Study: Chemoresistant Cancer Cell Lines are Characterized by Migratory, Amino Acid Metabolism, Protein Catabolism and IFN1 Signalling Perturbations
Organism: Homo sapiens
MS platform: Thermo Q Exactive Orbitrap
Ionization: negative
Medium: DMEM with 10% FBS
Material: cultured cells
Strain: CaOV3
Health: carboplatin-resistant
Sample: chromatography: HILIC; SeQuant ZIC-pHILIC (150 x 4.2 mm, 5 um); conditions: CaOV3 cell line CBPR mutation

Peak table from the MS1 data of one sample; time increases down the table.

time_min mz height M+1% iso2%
10.38 89.0123 4.6e6 - -
10.38 189.0460 3.3e6 - -
10.38 186.9224 2.8e6 - -
10.38 89.0021 2.2e6 - -
10.40 87.0085 3.5e6 - -
10.40 457.7157 9.8e5 - -
10.40 202.0413 8.4e5 - -
10.41 89.0469 1.5e6 - -
10.43 159.0660 5.9e5 - -
10.44 732.1319 3.3e6 - -
10.44 262.0304 2.1e6 - -
10.46 128.0716 2.1e6 - -
10.47 391.0725 2.1e6 - -
10.47 390.1329 8.5e5 - -
10.49 128.7691 1.8e6 - -
10.50 320.9971 3.2e6 - -
10.50 318.8615 2.6e6 - -
10.52 733.1359 1.3e6 - -
10.52 494.7282 1.1e6 - -
10.52 325.8292 1.1e6 - -
10.52 305.7625 1.0e6 - -
10.53 229.9284 3.7e6 - -
10.53 401.6629 3.0e6 - -
10.53 883.1563 1.8e6 - -
10.53 164.0116 1.4e6 - -
10.53 216.9672 1.3e6 - -
10.53 339.1221 1.3e6 - -
10.53 221.7888 7.8e5 - -
10.53 116.9344 7.6e5 - -
10.55 314.8658 4.1e6 - -
10.55 405.7958 2.7e6 - -
10.55 403.7983 2.1e6 - -
10.55 128.0739 2.1e6 - -
10.55 399.6649 1.8e6 - -
10.55 127.3038 1.2e6 - -
10.55 128.7703 1.2e6 - -
10.55 323.8312 9.8e5 - -
10.55 327.8270 7.8e5 - -
10.56 128.0566 3.6e6 - -
10.56 226.9367 1.7e6 - -
